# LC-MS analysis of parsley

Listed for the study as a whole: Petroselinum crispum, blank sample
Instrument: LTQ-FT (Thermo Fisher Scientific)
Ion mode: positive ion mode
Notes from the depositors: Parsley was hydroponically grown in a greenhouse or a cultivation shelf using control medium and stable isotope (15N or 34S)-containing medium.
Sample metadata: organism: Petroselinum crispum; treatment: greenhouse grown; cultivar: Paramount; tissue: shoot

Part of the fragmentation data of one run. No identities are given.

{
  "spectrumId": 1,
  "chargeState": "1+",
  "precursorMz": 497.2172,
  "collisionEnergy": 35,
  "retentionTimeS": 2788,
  "mz_values": [361.1952, 452.9049, 453.5184, 479.2867],
  "intensity_values": [100, 7, 9, 42]
}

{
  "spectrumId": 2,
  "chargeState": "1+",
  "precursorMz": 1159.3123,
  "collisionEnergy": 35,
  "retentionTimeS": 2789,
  "mz_values": [618.2827, 797.3765, 852.4846, 983.8937, 996.3730, 1084.3640],
  "intensity_values": [28, 25, 51, 14, 38, 100]
}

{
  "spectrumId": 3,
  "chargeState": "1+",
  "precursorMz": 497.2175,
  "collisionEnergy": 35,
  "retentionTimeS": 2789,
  "mz_values": [249.2019, 358.1802, 361.2478, 451.3719, 453.1618, 468.9995, 479.1483],
  "intensity_values": [4, 4, 100, 10, 7, 6, 47]
}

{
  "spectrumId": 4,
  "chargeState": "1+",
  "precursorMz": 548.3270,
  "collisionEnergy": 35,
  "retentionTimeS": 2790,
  "mz_values": [191.0871, 234.9485, 279.1309, 322.9778, 367.0524, 411.0407, 429.2773, 485.0771, 531.0986],
  "intensity_values": [8, 16, 12, 17, 10, 7, 6, 13, 100]
}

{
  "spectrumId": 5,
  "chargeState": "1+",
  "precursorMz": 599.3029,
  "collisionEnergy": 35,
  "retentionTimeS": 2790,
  "mz_values": [301.0207, 302.2220, 303.1899, 303.9756, 305.1150, 465.2722, 466.0027, 466.9630, 509.2669, 511.0993, 545.1865, 555.3536, 581.2486, 590.3510],
  "intensity_values": [65, 85, 80, 57, 31, 50, 62, 56, 38, 21, 23, 26, 100, 17]
}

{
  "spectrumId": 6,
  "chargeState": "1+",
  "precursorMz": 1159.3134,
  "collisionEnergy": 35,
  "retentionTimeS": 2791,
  "mz_values": [582.5558, 880.0675, 1026.9741, 1141.1310],
  "intensity_values": [71, 100, 61, 39]
}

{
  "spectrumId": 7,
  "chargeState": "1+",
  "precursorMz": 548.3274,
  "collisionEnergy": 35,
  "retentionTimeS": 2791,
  "mz_values": [190.9465, 235.0651, 278.9310, 323.0765, 366.9821, 411.0903, 429.2845, 484.8980, 531.1166],
  "intensity_values": [8, 16, 15, 17, 11, 6, 5, 16, 100]
}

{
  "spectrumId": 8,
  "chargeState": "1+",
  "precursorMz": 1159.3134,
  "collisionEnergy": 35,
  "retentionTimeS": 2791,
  "mz_values": [732.5107, 869.6539, 918.3033, 961.4047, 996.3831, 998.1199, 1064.9646, 1142.0020],
  "intensity_values": [42, 20, 29, 21, 100, 59, 78, 55]
}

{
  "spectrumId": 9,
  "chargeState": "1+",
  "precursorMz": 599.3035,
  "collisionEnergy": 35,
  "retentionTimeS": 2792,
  "mz_values": [261.0508, 287.1935, 301.2133, 302.1675, 303.1618, 304.1473, 305.0698, 464.9864, 466.2316, 467.1345, 522.1778, 527.2000, 580.8260, 581.4584],
  "intensity_values": [13, 17, 27, 55, 100, 65, 50, 46, 20, 64, 19, 14, 20, 49]
}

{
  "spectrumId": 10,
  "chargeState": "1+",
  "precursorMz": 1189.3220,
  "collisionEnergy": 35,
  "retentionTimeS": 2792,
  "mz_values": [1064.2651],
  "intensity_values": [100]
}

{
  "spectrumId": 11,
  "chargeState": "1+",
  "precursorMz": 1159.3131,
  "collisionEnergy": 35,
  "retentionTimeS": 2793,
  "mz_values": [803.1956, 881.3314, 955.3954, 968.5745, 979.2772, 997.3983, 1012.8507, 1025.9117, 1029.7655, 1047.3489, 1111.2559, 1142.0514],
  "intensity_values": [96, 43, 78, 66, 52, 69, 84, 22, 20, 51, 100, 54]
}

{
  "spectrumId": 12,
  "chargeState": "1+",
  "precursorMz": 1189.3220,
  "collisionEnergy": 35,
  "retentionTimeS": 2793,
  "mz_values": [554.5093, 829.6237, 844.4266, 909.5660, 920.6515, 940.3322, 1010.0273, 1013.3000, 1027.6536, 1093.7969, 1104.3567, 1157.7114, 1171.7144],
  "intensity_values": [18, 14, 22, 38, 30, 8, 26, 26, 12, 100, 18, 58, 17]
}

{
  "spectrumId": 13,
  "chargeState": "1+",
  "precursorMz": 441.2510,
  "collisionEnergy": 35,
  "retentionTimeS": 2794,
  "mz_values": [145.0324, 146.9308, 148.0890, 178.9600, 190.2192, 191.0307, 191.9747, 223.1330, 234.0970, 235.0565, 236.0958, 280.0341, 398.2285, 424.2199],
  "intensity_values": [23, 100, 51, 19, 24, 76, 61, 32, 19, 81, 59, 57, 56, 39]
}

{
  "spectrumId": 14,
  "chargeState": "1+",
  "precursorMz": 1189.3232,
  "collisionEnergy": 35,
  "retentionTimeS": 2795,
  "mz_values": [918.3461, 1015.7577, 1153.6160],
  "intensity_values": [75, 100, 61]
}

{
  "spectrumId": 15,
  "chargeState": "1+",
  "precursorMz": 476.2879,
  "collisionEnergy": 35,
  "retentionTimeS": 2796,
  "mz_values": [443.0459],
  "intensity_values": [100]
}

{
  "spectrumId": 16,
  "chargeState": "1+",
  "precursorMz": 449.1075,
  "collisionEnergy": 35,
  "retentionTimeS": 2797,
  "mz_values": [258.1876, 272.9846, 287.0146, 324.9125, 329.2776, 345.2468, 369.2146, 374.3264, 390.2604, 405.3429, 413.3206, 431.1773, 432.4370, 435.2210],
  "intensity_values": [5, 11, 100, 6, 13, 5, 13, 8, 9, 7, 5, 41, 12, 13]
}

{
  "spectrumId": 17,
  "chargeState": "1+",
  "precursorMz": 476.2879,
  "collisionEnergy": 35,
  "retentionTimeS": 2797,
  "mz_values": [443.0117],
  "intensity_values": [100]
}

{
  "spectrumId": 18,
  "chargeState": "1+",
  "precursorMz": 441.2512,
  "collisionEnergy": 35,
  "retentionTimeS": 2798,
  "mz_values": [146.9882, 147.9837, 180.0334, 190.0323, 191.1011, 192.0131, 234.2800, 235.0346, 236.1868, 322.1877, 323.1533, 398.1403, 399.9399, 424.0661],
  "intensity_values": [100, 68, 13, 14, 46, 61, 14, 32, 56, 18, 17, 12, 16, 28]
}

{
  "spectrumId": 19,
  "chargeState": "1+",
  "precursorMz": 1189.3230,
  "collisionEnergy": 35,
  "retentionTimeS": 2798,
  "mz_values": [620.3364, 867.4587, 1062.5098, 1147.5227, 1172.1025, 1172.7672],
  "intensity_values": [26, 38, 85, 100, 29, 23]
}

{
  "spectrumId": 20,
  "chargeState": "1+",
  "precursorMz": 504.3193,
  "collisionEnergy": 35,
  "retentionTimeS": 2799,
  "mz_values": [147.0456, 179.0631, 191.0091, 222.8830, 235.0451, 278.9640, 322.9411, 441.0692, 486.5723],
  "intensity_values": [15, 6, 22, 7, 32, 14, 14, 100, 6]
}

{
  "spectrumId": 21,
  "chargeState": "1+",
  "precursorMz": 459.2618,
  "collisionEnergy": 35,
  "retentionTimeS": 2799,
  "mz_values": [149.0166, 255.2522, 270.2508, 281.2047, 312.2309, 321.1824, 334.0621, 355.2235, 377.2894, 395.1825, 412.9314, 417.1875, 441.2520, 449.8063],
  "intensity_values": [23, 20, 50, 55, 38, 33, 19, 32, 59, 25, 24, 24, 100, 50]
}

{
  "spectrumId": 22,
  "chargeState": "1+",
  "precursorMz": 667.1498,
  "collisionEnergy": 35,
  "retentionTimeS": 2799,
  "mz_values": [287.0909, 535.1166],
  "intensity_values": [100, 29]
}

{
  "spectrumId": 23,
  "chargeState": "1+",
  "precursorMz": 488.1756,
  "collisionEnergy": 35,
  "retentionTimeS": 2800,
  "mz_values": [326.3052, 335.1823, 346.1721, 359.0425, 412.6679, 415.9469, 427.6952, 444.2055, 446.3651, 452.2412, 453.3874, 460.0498, 461.2314, 470.2994],
  "intensity_values": [12, 26, 18, 24, 12, 36, 12, 48, 14, 41, 24, 38, 24, 100]
}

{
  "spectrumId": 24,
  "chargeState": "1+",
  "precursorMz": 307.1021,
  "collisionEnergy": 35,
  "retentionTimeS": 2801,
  "mz_values": [126.9468, 144.9274, 151.1066, 162.9002, 186.9028, 204.9025, 231.2842, 259.9936, 265.1465, 270.9351, 288.9716, 292.1072],
  "intensity_values": [8, 8, 5, 14, 4, 49, 4, 5, 4, 15, 100, 19]
}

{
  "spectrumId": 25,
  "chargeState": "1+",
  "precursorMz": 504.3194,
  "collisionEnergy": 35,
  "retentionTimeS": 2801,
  "mz_values": [146.9587, 179.0087, 190.9522, 222.8917, 235.0692, 278.9159, 323.0670, 398.9963, 440.2579, 441.1326, 487.1803],
  "intensity_values": [16, 4, 20, 5, 32, 19, 9, 5, 7, 100, 7]
}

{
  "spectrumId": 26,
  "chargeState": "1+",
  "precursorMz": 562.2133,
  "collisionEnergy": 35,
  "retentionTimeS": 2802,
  "mz_values": [177.1060, 265.2914, 284.8970, 302.9327, 320.3328, 320.9565, 338.1702, 338.8888, 353.2020, 400.2617, 473.1296, 517.1457, 543.0451, 544.3968],
  "intensity_values": [8, 6, 18, 11, 31, 88, 18, 100, 9, 6, 7, 11, 15, 25]
}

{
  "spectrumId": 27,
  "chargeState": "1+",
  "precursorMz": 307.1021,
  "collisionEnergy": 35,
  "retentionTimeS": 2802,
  "mz_values": [127.0091, 131.0364, 161.0248, 187.0402, 204.9539, 231.1075, 247.1873, 248.9986, 263.2055, 270.8957, 279.0975, 287.0308, 289.2007, 292.2345],
  "intensity_values": [20, 14, 17, 13, 22, 15, 28, 13, 23, 34, 18, 14, 100, 69]
}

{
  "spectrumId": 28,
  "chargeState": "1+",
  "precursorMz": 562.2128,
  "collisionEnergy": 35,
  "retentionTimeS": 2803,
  "mz_values": [177.0573, 221.0217, 284.7451, 302.7042, 309.1401, 320.1520, 320.8408, 338.1087, 338.9677, 460.3359, 473.1840, 517.1994, 543.0905, 544.4857],
  "intensity_values": [7, 7, 10, 7, 8, 16, 89, 12, 100, 9, 7, 11, 7, 33]
}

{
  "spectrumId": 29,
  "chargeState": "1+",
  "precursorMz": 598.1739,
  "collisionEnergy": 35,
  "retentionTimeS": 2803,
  "mz_values": [301.1169, 302.1276, 303.0999, 304.1236, 436.1147, 463.0441, 464.0527, 465.0675, 466.2063, 580.2620],
  "intensity_values": [51, 100, 65, 57, 6, 4, 13, 20, 63, 8]
}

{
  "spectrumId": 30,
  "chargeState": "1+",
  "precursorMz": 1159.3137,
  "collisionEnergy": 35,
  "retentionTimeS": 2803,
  "mz_values": [531.3004, 670.9649, 716.1849, 748.3145, 879.0760, 909.4664, 1040.4750, 1143.1000],
  "intensity_values": [15, 100, 27, 23, 15, 28, 24, 70]
}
